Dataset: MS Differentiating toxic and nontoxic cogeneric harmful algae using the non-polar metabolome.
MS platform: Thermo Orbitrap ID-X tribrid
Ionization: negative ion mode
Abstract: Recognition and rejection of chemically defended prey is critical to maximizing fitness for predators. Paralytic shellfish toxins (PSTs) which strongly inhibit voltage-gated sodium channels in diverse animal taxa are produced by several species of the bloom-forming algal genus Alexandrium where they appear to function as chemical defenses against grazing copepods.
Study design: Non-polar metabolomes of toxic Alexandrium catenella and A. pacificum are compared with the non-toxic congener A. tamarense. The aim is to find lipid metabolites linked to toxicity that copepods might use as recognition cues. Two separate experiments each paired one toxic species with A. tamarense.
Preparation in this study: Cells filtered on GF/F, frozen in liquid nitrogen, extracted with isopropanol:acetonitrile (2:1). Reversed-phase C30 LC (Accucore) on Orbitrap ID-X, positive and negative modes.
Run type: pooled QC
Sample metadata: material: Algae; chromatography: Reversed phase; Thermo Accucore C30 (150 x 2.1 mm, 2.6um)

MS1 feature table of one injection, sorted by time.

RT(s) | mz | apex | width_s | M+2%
164 | 687.505 | 1.4e5 | 3 | -
164 | 437.400 | 7.1e5 | 6 | -
164 | 492.370 | 7.1e5 | 3 | -
164 | 507.443 | 7.0e5 | 3 | -
164 | 339.290 | 6.8e5 | 2 | -
164 | 451.380 | 6.6e5 | 4 | -
164 | 855.595 | 4.9e5 | 3 | -
164 | 658.482 | 4.5e5 | 3 | -
164 | 607.494 | 4.2e5 | 4 | -
164 | 729.433 | 4.1e5 | 3 | -
164 | 509.422 | 4.0e5 | 4 | -
164 | 719.453 | 3.9e5 | 7 | -
164 | 865.543 | 3.9e5 | 3 | -
164 | 439.416 | 3.6e5 | 3 | -
164 | 836.509 | 3.5e5 | 3 | 44
164 | 635.525 | 3.5e5 | 4 | -
164 | 757.466 | 3.5e5 | 3 | -
164 | 369.337 | 3.4e5 | 3 | -
164 | 775.477 | 3.2e5 | 2 | -
164 | 809.449 | 3.1e5 | 3 | -
164 | 665.536 | 2.9e5 | 11 | -
164 | 909.570 | 2.3e5 | 3 | -
164 | 769.466 | 2.3e5 | 4 | -
164 | 727.435 | 2.3e5 | 2 | -
164 | 525.417 | 2.3e5 | 3 | -
164 | 695.391 | 1.9e5 | 3 | -
164 | 789.436 | 1.9e5 | 2 | -
164 | 595.457 | 1.9e5 | 5 | -
164 | 652.524 | 1.9e5 | 6 | -
164 | 651.555 | 1.9e5 | 8 | -
164 | 156.981 | 1.9e5 | 4 | -
164 | 731.474 | 1.9e5 | 14 | -
164 | 443.368 | 1.7e5 | 3 | -
164 | 675.424 | 1.6e5 | 6 | -
164 | 639.557 | 1.6e5 | 5 | -
164 | 683.391 | 1.6e5 | 8 | -
164 | 582.482 | 1.5e5 | 4 | -
164 | 749.594 | 1.5e5 | 18 | -
164 | 779.568 | 1.5e5 | 3 | -
164 | 549.490 | 1.4e5 | 8 | -
164 | 611.525 | 1.3e5 | 5 | -
165 | 787.464 | 6.0e5 | 4 | -
165 | 637.385 | 5.6e5 | 3 | -
165 | 785.452 | 5.2e5 | 4 | -
165 | 738.457 | 3.4e5 | 4 | -
165 | 497.458 | 3.3e5 | 4 | -
165 | 1741.999 | 3.3e5 | 2 | -
165 | 870.454 | 2.7e5 | 3 | -
165 | 635.416 | 2.3e5 | 8 | -
165 | 859.577 | 2.2e5 | 7 | -
165 | 597.510 | 2.2e5 | 3 | -
165 | 989.548 | 2.1e5 | 3 | -
165 | 692.403 | 2.1e5 | 4 | -
165 | 820.475 | 2.1e5 | 12 | -
165 | 587.431 | 2.0e5 | 2 | -
165 | 873.504 | 1.9e5 | 4 | -
165 | 759.482 | 1.9e5 | 4 | -
165 | 681.412 | 1.7e5 | 3 | -
165 | 727.417 | 1.6e5 | 4 | -
165 | 638.544 | 1.6e5 | 4 | -
165 | 735.578 | 1.4e5 | 12 | -
165 | 705.568 | 1.4e5 | 7 | -
165 | 633.510 | 1.3e5 | 6 | -
165 | 653.463 | 1.3e5 | 7 | -
165 | 507.222 | 5.2e5 | 3 | -
165 | 1131.755 | 5.0e5 | 2 | -
165 | 649.541 | 3.1e5 | 4 | -
165 | 1746.022 | 2.7e5 | 3 | -
165 | 583.494 | 2.2e5 | 7 | -
165 | 1342.898 | 1.9e5 | 3 | -
165 | 477.326 | 1.4e5 | 3 | -
165 | 1645.916 | 1.3e5 | 4 | -
165 | 713.402 | 1.3e5 | 10 | -
166 | 1531.926 | 4.9e5 | 3 | -
166 | 1643.052 | 3.0e5 | 4 | 94
166 | 624.492 | 1.6e5 | 7 | -
166 | 1768.014 | 8.7e5 | 4 | 70
166 | 739.470 | 3.8e5 | 7 | -
166 | 173.436 | 3.6e5 | 4 | -
166 | 509.277 | 2.4e5 | 3 | -
166 | 923.448 | 2.3e5 | 4 | -
166 | 1723.014 | 2.2e5 | 3 | -
166 | 202.993 | 1.3e5 | 3 | -
167 | 1004.558 | 8.2e5 | 4 | -
167 | 697.407 | 5.9e5 | 6 | -
167 | 1501.903 | 4.1e5 | 3 | 73
167 | 818.083 | 2.7e5 | 4 | -
167 | 783.506 | 2.6e5 | 6 | -
167 | 857.506 | 2.6e5 | 5 | -
167 | 694.490 | 1.7e5 | 4 | -
167 | 824.310 | 1.7e5 | 3 | -
167 | 798.916 | 1.5e5 | 3 | -
168 | 861.593 | 6.9e5 | 7 | -
168 | 1532.929 | 4.5e5 | 3 | -
168 | 765.447 | 3.9e5 | 4 | -
168 | 804.925 | 3.0e5 | 3 | -
168 | 866.470 | 2.9e5 | 4 | -
168 | 671.428 | 2.5e5 | 3 | -
168 | 710.485 | 2.1e5 | 5 | -
168 | 805.915 | 1.6e5 | 3 | -
168 | 1013.549 | 1.6e5 | 3 | -
168 | 991.520 | 1.6e5 | 3 | -
168 | 682.526 | 5.2e5 | 6 | -
168 | 896.611 | 3.4e5 | 3 | -
168 | 480.370 | 3.0e5 | 4 | -
168 | 835.524 | 2.7e5 | 3 | -
168 | 457.402 | 2.3e5 | 3 | -
168 | 882.461 | 1.9e5 | 4 | -
168 | 839.458 | 1.8e5 | 4 | -
168 | 821.553 | 1.5e5 | 7 | -
168 | 1665.958 | 1.4e5 | 5 | -
168 | 749.485 | 1.3e5 | 7 | -
168 | 1628.060 | 1.3e5 | 4 | -
169 | 721.469 | 7.8e5 | 6 | -
169 | 689.464 | 6.1e5 | 4 | -
169 | 637.432 | 6.0e5 | 4 | -
169 | 858.574 | 3.8e5 | 7 | -
169 | 713.464 | 3.5e5 | 3 | -
169 | 835.467 | 3.1e5 | 4 | -
169 | 563.468 | 2.3e5 | 11 | -
169 | 800.533 | 1.8e5 | 3 | -
169 | 561.415 | 1.6e5 | 4 | -
169 | 451.380 | 7.2e5 | 4 | -
169 | 789.182 | 6.4e5 | 4 | 40
169 | 609.510 | 5.0e5 | 4 | -
169 | 565.483 | 5.0e5 | 16 | -
169 | 847.522 | 4.7e5 | 4 | -
169 | 541.412 | 4.2e5 | 4 | -
169 | 780.473 | 3.8e5 | 3 | -
169 | 833.509 | 3.1e5 | 3 | -
169 | 836.471 | 2.8e5 | 4 | -
169 | 851.564 | 2.7e5 | 6 | -
169 | 565.520 | 2.7e5 | 7 | -
169 | 862.596 | 2.5e5 | 5 | -
169 | 649.468 | 2.5e5 | 3 | -
169 | 563.504 | 2.3e5 | 10 | -
169 | 679.552 | 2.0e5 | 10 | -
169 | 805.525 | 2.0e5 | 4 | -
169 | 854.528 | 1.9e5 | 2 | -
169 | 733.490 | 1.8e5 | 4 | 71
169 | 580.502 | 1.7e5 | 7 | -
169 | 869.611 | 1.6e5 | 3 | -
169 | 656.466 | 1.5e5 | 3 | -
169 | 524.441 | 1.5e5 | 3 | -
169 | 1365.976 | 1.4e5 | 6 | -
169 | 767.451 | 1.3e5 | 5 | -
169 | 772.558 | 1.3e5 | 2 | -
170 | 481.427 | 4.6e5 | 4 | -
170 | 1771.034 | 4.6e5 | 3 | -
170 | 967.666 | 3.7e5 | 3 | -
170 | 623.525 | 3.6e5 | 9 | -
170 | 881.575 | 3.1e5 | 8 | -
170 | 683.474 | 3.0e5 | 4 | -
170 | 744.454 | 2.3e5 | 2 | -
170 | 831.527 | 1.7e5 | 6 | -
170 | 702.479 | 1.5e5 | 3 | -
170 | 961.605 | 4.9e5 | 3 | -
170 | 715.418 | 4.1e5 | 4 | -
170 | 1357.917 | 2.6e5 | 2 | -
170 | 509.459 | 2.4e5 | 9 | -
170 | 602.446 | 2.0e5 | 5 | -
170 | 595.530 | 1.7e5 | 13 | -
170 | 663.557 | 1.5e5 | 6 | -
170 | 522.462 | 1.4e5 | 4 | -
170 | 156.066 | 1.3e5 | 4 | -
171 | 931.689 | 4.1e5 | 3 | -
171 | 634.469 | 2.8e5 | 4 | -
171 | 825.471 | 1.8e5 | 12 | -
171 | 667.396 | 1.7e5 | 7 | -
171 | 743.450 | 1.7e5 | 8 | -
171 | 641.417 | 1.6e5 | 6 | -
171 | 173.435 | 4.8e5 | 7 | -
171 | 767.464 | 3.0e5 | 4 | -
172 | 830.470 | 6.7e5 | 5 | -
172 | 1073.558 | 2.7e5 | 7 | -
172 | 1117.542 | 2.4e5 | 6 | -
172 | 459.327 | 2.2e5 | 5 | -
172 | 806.917 | 2.1e5 | 4 | -
172 | 820.122 | 1.9e5 | 4 | -
172 | 829.532 | 1.7e5 | 4 | -
172 | 1850.859 | 1.4e5 | 12 | -
172 | 788.486 | 6.8e5 | 4 | -
172 | 911.586 | 4.7e5 | 4 | -
172 | 767.474 | 4.5e5 | 6 | -
172 | 1726.042 | 4.5e5 | 4 | 79
172 | 861.483 | 3.8e5 | 4 | -
172 | 594.481 | 1.5e5 | 6 | -
173 | 1916.127 | 6.9e5 | 3 | 91
173 | 957.545 | 3.0e5 | 7 | -
173 | 1535.956 | 2.3e5 | 2 | -
173 | 1966.140 | 2.1e5 | 4 | -
173 | 868.486 | 1.8e5 | 5 | -
173 | 505.333 | 1.7e5 | 7 | -
173 | 994.578 | 1.3e5 | 4 | -
174 | 1071.552 | 7.9e5 | 8 | -
174 | 911.499 | 7.3e5 | 4 | -
174 | 580.339 | 3.8e5 | 3 | -
174 | 818.495 | 2.7e5 | 4 | -
174 | 724.501 | 2.2e5 | 4 | -
174 | 683.391 | 1.9e5 | 3 | -
174 | 762.516 | 1.9e5 | 5 | -
174 | 443.248 | 1.7e5 | 5 | -
174 | 682.490 | 7.7e5 | 3 | -
174 | 240.060 | 5.8e5 | 4 | -
174 | 747.484 | 5.1e5 | 10 | -
174 | 761.488 | 4.6e5 | 4 | -
174 | 703.456 | 3.2e5 | 5 | -
174 | 621.510 | 2.7e5 | 13 | -
174 | 589.447 | 2.5e5 | 2 | -
174 | 426.367 | 2.4e5 | 8 | -
174 | 563.431 | 2.1e5 | 5 | -
174 | 665.381 | 1.6e5 | 3 | -
174 | 751.609 | 1.3e5 | 18 | -
175 | 637.386 | 8.3e5 | 4 | -
175 | 539.469 | 7.9e5 | 7 | -
175 | 313.079 | 7.7e5 | 4 | -
175 | 387.097 | 6.3e5 | 4 | -
175 | 1027.564 | 6.2e5 | 4 | -
175 | 637.541 | 3.5e5 | 12 | -
175 | 722.472 | 1.8e5 | 3 | -
175 | 224.028 | 1.8e5 | 3 | -
175 | 166.040 | 1.8e5 | 2 | -
175 | 749.594 | 1.5e5 | 6 | -
175 | 853.456 | 1.4e5 | 6 | -
175 | 723.484 | 5.5e5 | 7 | -
175 | 950.600 | 2.8e5 | 4 | -
175 | 637.432 | 2.0e5 | 2 | -
175 | 664.451 | 1.8e5 | 5 | -
175 | 680.474 | 1.5e5 | 8 | -
175 | 605.515 | 1.5e5 | 5 | -
175 | 1748.044 | 1.4e5 | 2 | -
176 | 787.468 | 4.6e5 | 4 | -
176 | 927.533 | 2.2e5 | 3 | -
176 | 487.395 | 2.1e5 | 4 | -
176 | 709.563 | 1.4e5 | 10 | -
176 | 721.562 | 1.4e5 | 7 | -
176 | 695.583 | 1.3e5 | 10 | -
176 | 789.537 | 1.3e5 | 3 | -
176 | 898.626 | 7.9e5 | 4 | -
176 | 867.559 | 3.9e5 | 5 | -
176 | 521.459 | 2.9e5 | 17 | -
176 | 1047.552 | 2.1e5 | 4 | -
176 | 611.525 | 1.8e5 | 14 | -
176 | 669.437 | 1.6e5 | 2 | -
176 | 655.413 | 1.5e5 | 3 | -
176 | 1262.912 | 1.3e5 | 5 | -
177 | 778.457 | 3.2e5 | 4 | -
177 | 975.533 | 2.2e5 | 3 | -
177 | 1002.689 | 2.0e5 | 4 | -
177 | 770.543 | 2.0e5 | 3 | -
177 | 547.475 | 1.8e5 | 4 | -
177 | 679.396 | 1.7e5 | 4 | -
177 | 772.490 | 1.7e5 | 2 | -
177 | 453.359 | 1.6e5 | 7 | -
177 | 999.536 | 1.5e5 | 3 | -
177 | 355.285 | 1.3e5 | 3 | -
177 | 823.569 | 7.6e5 | 4 | 12
177 | 425.364 | 6.7e5 | 13 | -
177 | 579.499 | 5.6e5 | 7 | -
177 | 680.511 | 3.4e5 | 8 | -
177 | 467.448 | 2.8e5 | 7 | -
177 | 878.591 | 2.7e5 | 4 | -
177 | 403.346 | 2.7e5 | 2 | -
177 | 527.353 | 2.4e5 | 4 | -
177 | 299.099 | 2.3e5 | 6 | -
177 | 781.752 | 2.2e5 | 3 | -
177 | 623.452 | 2.1e5 | 4 | -
177 | 159.975 | 1.5e5 | 7 | -
177 | 654.450 | 1.4e5 | 3 | -
177 | 670.482 | 1.4e5 | 3 | -
177 | 689.500 | 1.4e5 | 3 | -
178 | 806.564 | 7.2e5 | 3 | -
178 | 664.479 | 5.2e5 | 5 | -
178 | 883.483 | 4.4e5 | 3 | -
178 | 462.359 | 4.1e5 | 6 | -
178 | 565.447 | 3.4e5 | 4 | -
178 | 732.467 | 2.1e5 | 3 | -
178 | 764.532 | 1.8e5 | 4 | -
178 | 581.478 | 1.5e5 | 10 | -
178 | 881.575 | 1.3e5 | 14 | -
179 | 1255.670 | 5.1e5 | 4 | 34
179 | 705.429 | 3.6e5 | 4 | 51
179 | 827.496 | 3.2e5 | 4 | -
179 | 577.483 | 2.5e5 | 6 | -
179 | 903.472 | 2.2e5 | 4 | -
179 | 667.396 | 1.9e5 | 4 | -
179 | 727.417 | 1.7e5 | 4 | -
179 | 850.569 | 1.3e5 | 5 | -
179 | 665.417 | 7.0e5 | 3 | -
179 | 668.511 | 4.7e5 | 4 | -
179 | 814.548 | 4.5e5 | 4 | -
179 | 1609.993 | 2.8e5 | 3 | 45
179 | 553.449 | 2.2e5 | 7 | -
179 | 793.485 | 1.3e5 | 2 | -
180 | 696.505 | 6.0e5 | 4 | -
180 | 686.477 | 1.9e5 | 4 | -
180 | 497.422 | 1.5e5 | 4 | -
180 | 409.369 | 1.4e5 | 10 | -
180 | 1631.980 | 6.5e5 | 3 | -
180 | 465.396 | 6.0e5 | 9 | -
180 | 618.458 | 4.4e5 | 4 | -
180 | 856.485 | 2.2e5 | 4 | -
180 | 568.502 | 2.0e5 | 5 | -
180 | 1701.980 | 1.3e5 | 2 | -
181 | 1732.014 | 8.1e5 | 3 | 47
181 | 691.479 | 3.5e5 | 6 | -
181 | 897.570 | 3.0e5 | 6 | -
181 | 793.490 | 2.8e5 | 2 | 27
181 | 1824.076 | 2.4e5 | 3 | -
181 | 346.177 | 1.7e5 | 3 | -
181 | 168.836 | 1.6e5 | 3 | -
181 | 953.214 | 1.6e5 | 3 | -
181 | 172.830 | 1.5e5 | 3 | -
181 | 905.471 | 1.4e5 | 3 | -
181 | 1018.640 | 1.3e5 | 4 | -
181 | 741.495 | 7.1e5 | 3 | -
181 | 695.510 | 5.1e5 | 6 | -
181 | 861.593 | 3.7e5 | 10 | -
181 | 835.501 | 3.3e5 | 3 | -
181 | 170.833 | 2.9e5 | 3 | -
181 | 828.518 | 2.4e5 | 4 | -
181 | 832.468 | 2.1e5 | 4 | -
181 | 651.484 | 1.7e5 | 8 | -
181 | 796.558 | 1.5e5 | 4 | -
182 | 851.495 | 7.5e5 | 3 | 21
182 | 199.805 | 6.4e5 | 3 | -
182 | 1531.951 | 3.6e5 | 3 | 55
182 | 940.513 | 3.3e5 | 4 | -
182 | 967.666 | 2.5e5 | 5 | -
182 | 1771.112 | 2.2e5 | 3 | 70
182 | 539.506 | 2.2e5 | 4 | -
182 | 589.447 | 1.9e5 | 3 | -
182 | 702.443 | 1.4e5 | 3 | -
182 | 201.802 | 1.4e5 | 2 | -
182 | 455.014 | 1.3e5 | 27 | -
182 | 383.353 | 3.8e5 | 7 | -
183 | 859.546 | 1.5e5 | 6 | -
184 | 805.439 | 1.4e5 | 3 | -
184 | 837.585 | 5.0e5 | 4 | -
184 | 842.564 | 2.9e5 | 2 | -
184 | 797.452 | 1.9e5 | 2 | -
184 | 898.573 | 1.7e5 | 7 | -
184 | 1212.916 | 1.4e5 | 18 | -
185 | 505.333 | 5.5e5 | 4 | -
185 | 764.436 | 5.3e5 | 3 | -
185 | 781.478 | 4.2e5 | 3 | -
185 | 802.548 | 3.8e5 | 3 | -
185 | 931.689 | 3.7e5 | 4 | -
185 | 883.483 | 2.5e5 | 3 | -
185 | 550.413 | 1.4e5 | 4 | -
185 | 487.020 | 1.3e5 | 13 | -
185 | 553.483 | 7.3e5 | 7 | -
185 | 567.499 | 5.0e5 | 5 | -
185 | 792.473 | 2.7e5 | 4 | -
185 | 668.466 | 2.7e5 | 3 | -
185 | 832.476 | 2.2e5 | 3 | -
185 | 805.467 | 2.1e5 | 2 | -
185 | 741.433 | 1.8e5 | 4 | -
185 | 715.455 | 1.7e5 | 5 | -
185 | 159.975 | 1.6e5 | 6 | -
185 | 641.463 | 1.6e5 | 8 | -
185 | 814.530 | 1.4e5 | 3 | -
185 | 667.396 | 1.3e5 | 5 | -
185 | 709.599 | 1.3e5 | 18 | -
186 | 479.448 | 5.7e5 | 3 | -
186 | 704.495 | 4.1e5 | 3 | -
186 | 725.438 | 3.6e5 | 3 | -
186 | 502.355 | 2.2e5 | 3 | -
186 | 702.472 | 2.1e5 | 5 | -
186 | 367.241 | 1.8e5 | 2 | -
186 | 440.383 | 1.8e5 | 6 | -
186 | 384.190 | 1.7e5 | 3 | -
186 | 672.497 | 1.6e5 | 3 | -
186 | 736.514 | 1.6e5 | 3 | -
186 | 938.538 | 1.5e5 | 3 | -
186 | 337.029 | 1.4e5 | 7 | -
186 | 323.013 | 1.4e5 | 7 | -
186 | 1687.091 | 1.3e5 | 4 | -
186 | 669.404 | 6.4e5 | 4 | -
186 | 1543.055 | 5.4e5 | 3 | 49
186 | 858.501 | 5.3e5 | 3 | 29
186 | 760.454 | 5.2e5 | 4 | 22
186 | 855.595 | 2.4e5 | 4 | -
186 | 715.479 | 2.4e5 | 13 | -
186 | 481.463 | 2.1e5 | 8 | -
186 | 861.514 | 1.6e5 | 3 | -
186 | 969.524 | 1.6e5 | 5 | -
186 | 951.549 | 1.5e5 | 3 | -
187 | 283.265 | 3.1e5 | 4 | -
187 | 669.452 | 3.0e5 | 4 | -
187 | 896.517 | 2.7e5 | 3 | -
187 | 729.516 | 1.6e5 | 4 | -
187 | 685.443 | 1.5e5 | 3 | -
187 | 700.492 | 1.4e5 | 4 | -
187 | 405.017 | 1.4e5 | 13 | -
187 | 1673.099 | 6.3e5 | 4 | 71
187 | 549.490 | 3.0e5 | 7 | -
187 | 664.451 | 1.8e5 | 8 | -
187 | 1253.773 | 1.5e5 | 3 | -
187 | 944.572 | 1.3e5 | 4 | -
